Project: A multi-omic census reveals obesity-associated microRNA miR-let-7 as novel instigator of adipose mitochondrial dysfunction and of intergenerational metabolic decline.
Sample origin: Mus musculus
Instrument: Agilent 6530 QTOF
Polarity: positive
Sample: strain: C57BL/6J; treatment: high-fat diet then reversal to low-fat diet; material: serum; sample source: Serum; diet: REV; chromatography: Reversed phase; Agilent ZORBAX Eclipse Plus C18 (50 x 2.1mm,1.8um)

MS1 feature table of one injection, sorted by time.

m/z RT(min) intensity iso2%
457.274 7.66 4.2e3 -
362.931 7.66 9.2e2 -
216.922 7.66 7.4e2 -
854.575 7.66 6.9e2 -
434.335 7.67 1.8e3 -
276.168 7.67 1.2e3 -
339.271 7.67 1.1e3 -
997.693 7.67 7.7e2 -
430.917 7.67 7.0e2 -
380.336 7.67 6.9e2 -
342.370 7.68 1.5e3 -
756.464 7.68 9.2e2 53
294.182 7.68 7.5e2 -
861.611 7.68 9.8e2 -
800.493 7.68 9.7e2 -
895.493 7.69 2.0e3 -
103.131 7.69 1.0e3 -
360.339 7.69 8.5e2 -
135.001 7.69 7.7e2 -
130.159 7.70 4.0e3 -
417.296 7.70 1.2e3 -
184.985 7.70 1.1e3 -
712.437 7.70 7.1e2 -
443.305 7.70 2.1e3 -
121.170 7.70 7.8e2 -
167.034 7.70 7.1e2 -
385.291 7.70 7.1e2 -
256.297 7.71 3.2e3 -
458.278 7.71 1.6e3 -
546.396 7.71 8.2e2 -
227.123 7.71 1.1e3 -
294.177 7.71 1.0e3 -
167.031 7.71 7.0e2 -
780.532 7.71 6.9e2 -
122.093 7.72 1.3e3 -
229.275 7.72 6.9e2 -
860.606 7.73 2.4e3 -
501.168 7.73 8.4e2 -
522.597 7.73 8.4e2 -
405.298 7.74 7.0e2 -
417.296 7.74 1.3e3 -
383.204 7.74 8.2e2 -
915.415 7.75 3.2e3 28
664.457 7.75 7.3e2 -
766.529 7.75 1.2e3 -
147.986 7.75 7.3e2 -
216.923 7.76 7.0e2 -
430.919 7.77 7.9e2 -
360.342 7.78 7.7e2 -
332.333 7.78 7.3e2 -
644.494 7.78 9.3e2 -
407.204 7.78 7.3e2 -
227.129 7.79 1.2e3 -
158.963 7.79 1.2e3 -
342.373 7.79 1.6e3 -
276.169 7.79 1.0e3 -
425.358 7.79 6.9e2 -
455.303 7.80 1.1e3 -
261.132 7.80 9.8e2 -
471.272 7.80 7.2e2 -
426.315 7.80 6.9e2 -
167.035 7.81 7.3e2 -
251.048 7.81 3.2e3 -
273.167 7.81 7.0e2 -
600.471 7.82 1.2e3 -
128.149 7.82 1.0e3 -
485.192 7.82 1.0e3 -
363.168 7.82 8.7e2 -
226.952 7.83 2.7e3 -
556.443 7.83 1.6e3 -
227.126 7.83 1.5e3 -
135.003 7.83 7.4e2 -
417.300 7.83 1.2e3 -
121.169 7.83 8.1e2 -
820.595 7.83 8.0e2 -
512.414 7.84 1.8e3 -
145.985 7.84 1.8e3 -
304.300 7.84 9.0e2 -
143.032 7.84 3.1e3 -
600.461 7.84 1.1e3 -
517.373 7.84 7.7e2 -
130.159 7.85 3.2e3 -
336.307 7.85 1.1e3 -
473.336 7.85 1.4e3 -
776.568 7.85 1.4e3 -
103.131 7.85 1.0e3 -
469.388 7.85 9.1e2 -
362.923 7.85 9.1e2 -
517.360 7.85 8.2e2 -
228.269 7.86 3.8e3 -
342.368 7.86 1.3e3 -
217.103 7.86 1.2e3 -
501.162 7.86 9.0e2 -
417.294 7.86 1.4e3 -
381.339 7.86 8.1e2 -
513.414 7.86 7.8e2 -
430.911 7.87 1.1e3 -
261.129 7.87 1.0e3 -
664.447 7.87 6.9e2 -
422.321 7.87 1.6e3 -
434.328 7.87 1.6e3 -
363.308 7.87 9.0e2 -
147.981 7.87 8.1e2 -
64.081 7.87 8.0e2 -
732.547 7.88 2.4e3 -
468.390 7.88 2.2e3 -
406.204 7.88 1.7e3 -
391.281 7.88 1.2e3 -
737.495 7.88 1.1e3 -
184.983 7.88 9.3e2 -
195.120 7.88 8.8e2 -
121.173 7.88 7.5e2 -
448.351 7.89 6.9e2 -
420.214 7.89 3.4e3 -
380.336 7.90 3.4e3 -
447.339 7.90 1.7e3 -
425.360 7.90 1.2e3 -
693.481 7.90 9.8e2 -
688.521 7.90 3.5e3 11
385.294 7.90 3.1e3 -
429.316 7.90 2.5e3 -
363.313 7.90 1.1e3 -
150.026 7.90 1.0e3 -
294.938 7.90 7.7e2 -
381.333 7.90 7.5e2 -
341.266 7.91 1.8e3 -
319.283 7.91 6.9e2 -
413.242 7.91 1.1e3 -
685.437 7.91 8.0e2 -
228.269 7.92 3.2e3 -
340.358 7.92 1.8e3 -
649.450 7.92 1.2e3 -
362.928 7.93 8.9e2 -
90.977 7.94 2.6e3 -
273.224 7.94 2.3e3 -
342.373 7.94 1.2e3 -
257.305 7.94 8.7e2 -
605.419 7.94 1.2e3 -
158.964 7.94 1.0e3 -
304.302 7.94 6.9e2 -
605.428 7.95 1.2e3 -
621.393 7.95 9.5e2 -
261.134 7.95 7.7e2 -
443.309 7.96 1.8e3 -
561.395 7.96 1.5e3 -
229.272 7.96 7.8e2 -
256.300 7.96 4.0e3 -
836.454 7.97 7.6e2 -
471.277 7.97 6.9e2 -
427.249 7.97 2.5e3 -
517.370 7.97 1.3e3 -
421.484 7.97 9.6e2 -
834.450 7.97 7.9e2 -
659.480 7.97 7.4e2 -
327.381 7.98 3.7e3 -
443.218 7.98 1.2e3 -
352.335 7.98 9.3e2 -
533.348 7.98 8.3e2 -
121.175 7.98 7.6e2 -
766.532 7.99 1.2e3 -
501.166 7.99 1.1e3 -
391.285 7.99 1.0e3 -
473.344 7.99 1.5e3 -
417.300 7.99 1.4e3 -
790.426 7.99 9.2e2 76
127.109 7.99 9.0e2 -
429.319 8.00 3.3e3 -
401.267 8.00 2.0e3 -
443.302 8.00 1.6e3 -
445.292 8.00 1.2e3 -
357.239 8.00 2.8e3 -
332.209 8.00 7.4e2 -
418.299 8.00 7.1e2 -
391.281 8.01 1.4e3 -
195.125 8.01 1.1e3 -
121.169 8.01 9.8e2 -
615.457 8.01 8.0e2 -
114.067 8.01 1.6e3 -
637.475 8.01 8.9e2 -
271.152 8.01 7.6e2 -
447.346 8.02 2.6e3 -
480.237 8.02 1.5e3 -
130.158 8.02 1.4e3 -
394.351 8.02 1.2e3 -
810.562 8.02 8.8e2 -
637.964 8.02 7.0e2 -
158.155 8.02 2.6e3 -
167.034 8.02 1.3e3 -
923.022 8.02 9.7e2 -
438.380 8.02 9.6e2 -
663.453 8.03 2.2e3 -
276.168 8.03 1.8e3 -
894.491 8.03 7.2e2 -
57.071 8.03 1.6e3 -
184.986 8.03 1.3e3 -
482.403 8.03 8.4e2 -
659.489 8.03 8.0e2 -
350.326 8.04 1.7e3 -
634.454 8.05 7.6e2 -
485.192 8.05 1.3e3 -
435.331 8.06 7.4e2 -
663.461 8.06 1.6e3 -
429.313 8.06 1.1e3 -
383.206 8.06 8.9e2 -
261.133 8.07 1.0e3 -
293.172 8.08 3.6e3 -
355.282 8.08 1.1e3 -
766.520 8.08 7.7e2 -
455.301 8.09 1.2e3 -
391.278 8.10 9.3e2 -
997.697 8.10 8.6e2 -
273.164 8.10 7.1e2 -
685.440 8.10 1.0e3 -
275.162 8.11 4.0e3 -
678.471 8.11 7.2e2 -
485.185 8.13 1.7e3 -
422.322 8.13 1.1e3 -
341.266 8.13 9.5e2 -
901.434 8.13 7.9e2 -
355.278 8.13 1.5e3 -
399.299 8.14 1.2e3 -
104.106 8.15 2.3e3 -
391.279 8.15 8.4e2 -
362.923 8.16 2.8e3 -
457.281 8.16 1.2e3 -
983.707 8.16 7.2e2 -
430.909 8.16 3.0e3 -
498.894 8.16 2.3e3 -
770.840 8.16 1.4e3 -
997.683 8.16 1.1e3 -
838.827 8.17 1.4e3 -
974.799 8.17 1.2e3 -
906.811 8.17 9.8e2 -
1042.785 8.17 8.8e2 -
634.866 8.17 1.9e3 -
702.857 8.17 1.7e3 -
509.280 8.17 1.2e3 -
227.123 8.18 2.6e3 -
566.883 8.18 2.2e3 -
294.936 8.18 2.0e3 -
427.239 8.18 1.7e3 -
331.206 8.18 7.7e2 -
899.429 8.18 2.2e3 -
216.920 8.18 1.3e3 -
941.696 8.18 1.2e3 -
135.001 8.18 9.8e2 -
422.317 8.18 8.4e2 -
515.883 8.19 1.1e3 -
305.156 8.19 9.7e2 -
349.179 8.19 7.2e2 -
311.927 8.20 1.2e3 -
464.881 8.20 9.9e2 -
549.859 8.20 9.0e2 -
379.914 8.20 8.5e2 -
385.282 8.20 8.4e2 -
385.176 8.20 7.4e2 -
243.131 8.20 7.1e2 -
413.893 8.21 1.4e3 -
328.917 8.21 1.3e3 -
481.881 8.21 1.2e3 -
260.930 8.21 3.2e3 -
175.952 8.21 2.5e3 -
181.948 8.21 2.4e3 -
345.905 8.21 2.1e3 -
393.291 8.21 7.3e2 -
362.895 8.22 2.4e3 -
685.426 8.22 1.5e3 -
354.841 8.22 1.2e3 -
619.432 8.22 1.0e3 -
179.967 8.22 8.8e2 -
727.449 8.22 7.8e2 -
162.905 8.22 3.5e3 -
443.307 8.22 3.2e3 -
247.883 8.22 1.6e3 -
250.900 8.22 9.5e2 -
335.877 8.22 9.0e2 -
165.923 8.23 2.0e3 -
233.909 8.23 1.5e3 -
173.076 8.23 1.2e3 -
105.041 8.23 7.1e2 -
82.945 8.23 3.1e3 -
261.129 8.23 2.2e3 -
455.302 8.23 1.9e3 -
531.380 8.23 1.5e3 -
575.405 8.23 1.2e3 -
901.408 8.24 1.8e3 -
284.909 8.24 1.4e3 -
420.879 8.24 2.2e3 -
352.893 8.24 2.2e3 -
399.302 8.24 1.6e3 -
135.002 8.24 1.6e3 -
941.694 8.24 8.2e2 -
422.879 8.24 7.8e2 -
343.127 8.25 4.1e3 -
379.110 8.25 3.7e3 -
411.111 8.25 2.1e3 -
447.099 8.25 1.7e3 -
828.798 8.25 1.3e3 -
692.830 8.25 1.3e3 -
624.843 8.25 1.2e3 -
515.081 8.25 1.2e3 -
760.812 8.25 1.2e3 -
896.787 8.25 1.1e3 -
487.352 8.25 1.0e3 -
479.097 8.26 1.6e3 -
194.117 8.26 1.6e3 -
1032.760 8.26 9.8e2 -
964.773 8.26 8.6e2 -
270.976 8.26 8.2e2 -
615.082 8.26 7.6e2 -
771.847 8.27 1.3e3 -
907.828 8.28 1.0e3 -
786.823 8.28 9.2e2 -
940.817 8.28 8.6e2 -
514.874 8.28 1.2e3 -
990.777 8.28 9.4e2 -
609.277 8.28 7.9e2 -
491.126 8.28 7.1e2 -
355.153 8.29 1.2e3 -
458.278 8.29 1.1e3 -
499.905 8.29 1.1e3 -
635.883 8.29 9.6e2 -
697.080 8.29 2.0e3 -
833.061 8.29 1.5e3 -
378.900 8.29 1.3e3 -
106.951 8.29 1.1e3 -
922.787 8.29 1.1e3 -
582.864 8.29 1.1e3 -
854.808 8.29 7.8e2 -
561.109 8.30 3.4e3 11
446.887 8.30 1.5e3 -
969.032 8.30 1.1e3 -
293.172 8.30 8.9e2 -
1037.020 8.30 8.1e2 -
765.071 8.31 1.8e3 -
901.049 8.31 1.2e3 -
458.271 8.31 1.1e3 -
310.915 8.31 7.9e2 -
441.110 8.31 7.0e2 -
509.094 8.31 6.8e2 -
629.095 8.31 2.6e3 -
310.910 8.31 9.5e2 -
691.303 8.31 8.6e2 -
399.179 8.32 2.9e3 -
273.168 8.32 1.5e3 -
718.832 8.32 8.9e2 -
650.856 8.32 8.4e2 -
339.158 8.33 1.7e3 -
650.849 8.33 9.5e2 -
922.799 8.33 7.4e2 -
149.127 8.33 1.4e3 -
467.175 8.33 7.3e2 -
242.925 8.34 3.3e3 -
421.221 8.34 2.8e3 -
443.206 8.34 1.6e3 -
711.103 8.34 1.1e3 -
387.142 8.34 8.5e2 -
439.150 8.34 4.0e3 -
507.138 8.34 2.4e3 -
575.127 8.34 1.8e3 -
336.312 8.34 1.5e3 -
779.090 8.34 7.8e2 -
847.069 8.34 7.8e2 -
455.123 8.34 7.3e2 -
182.190 8.35 2.2e3 -
465.246 8.35 1.0e3 -
460.296 8.35 9.3e2 -
103.130 8.35 9.1e2 -
121.170 8.35 7.9e2 -
186.008 8.35 7.6e2 -
331.211 8.35 1.3e3 -
434.192 8.35 1.2e3 -
200.237 8.35 1.1e3 -
356.351 8.35 1.0e3 -
350.325 8.35 7.0e2 -
304.300 8.36 2.8e3 -
332.329 8.36 2.1e3 -
230.248 8.36 1.6e3 -
298.348 8.36 1.2e3 -
331.207 8.36 1.1e3 -
290.269 8.36 9.2e2 -
402.360 8.37 1.0e3 -
273.163 8.37 8.3e2 -
121.141 8.38 1.6e3 -
458.281 8.38 2.1e3 -
118.087 8.38 1.5e3 -
114.067 8.38 1.3e3 -
941.695 8.39 7.7e2 -
435.322 8.39 7.5e2 -
614.481 8.39 7.0e2 -
901.428 8.40 7.4e2 -
335.219 8.40 7.1e2 -
426.314 8.40 6.9e2 -
443.305 8.41 1.7e3 -
861.614 8.41 8.0e2 -
570.455 8.42 7.4e2 -
304.303 8.42 7.4e2 -
570.462 8.42 7.1e2 -
85.102 8.43 2.7e3 -
388.393 8.43 2.2e3 -
